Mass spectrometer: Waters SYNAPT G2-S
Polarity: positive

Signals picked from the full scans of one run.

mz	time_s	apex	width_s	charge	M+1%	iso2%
183.932	843	3.3e2	44	-	-	-
293.855	843	2.6e2	31	-	-	-
257.886	843	2.5e2	55	-	-	-
367.830	847	9.1e2	39	1	28	45
197.912	847	7.8e2	28	-	-	-
182.933	847	4.2e2	24	-	-	-
233.876	847	4.0e2	47	-	-	-
464.745	847	2.6e2	31	-	-	-
412.757	847	2.6e2	34	-	-	-
142.931	847	2.3e2	52	-	-	-
224.946	847	2.1e2	24	-	-	-
242.882	847	1.8e2	28	-	-	-
133.912	851	5.8e2	63	-	-	-
278.341	851	4.9e2	21	-	-	-
261.921	851	2.8e2	34	-	-	-
229.879	851	2.7e2	36	-	-	-
227.937	851	2.5e2	28	-	-	-
169.915	851	2.0e2	59	-	-	-
256.880	855	2.4e2	31	-	-	-
235.869	855	2.2e2	44	-	-	-
193.933	859	5.5e2	24	-	-	-
445.806	859	4.0e2	67	-	-	-
337.859	859	3.3e2	63	-	-	-
277.869	859	2.8e2	39	-	-	-
404.781	859	2.3e2	31	-	-	-
226.954	859	2.3e2	28	-	-	-
179.991	859	2.2e2	39	-	-	-
334.862	859	1.8e2	36	-	-	-
138.961	862	4.8e2	72	-	-	-
288.921	862	4.0e2	55	-	-	-
295.835	862	2.1e2	28	-	-	-
161.097	862	1.8e2	44	-	-	-
339.834	867	3.8e2	44	-	-	-
359.826	867	2.5e2	39	-	-	-
204.950	867	2.4e2	40	-	-	-
274.890	867	1.9e2	55	-	-	-
244.912	867	1.9e2	28	-	-	-
479.754	867	1.1e2	24	-	-	-
185.885	870	2.6e2	24	-	-	-
214.384	870	2.5e2	47	-	-	-
217.106	870	2.3e2	21	-	-	-
369.826	875	2.1e2	44	-	-	-
130.978	878	3.0e2	39	-	-	-
248.901	878	2.6e2	40	-	-	-
327.910	878	2.5e2	32	-	-	-
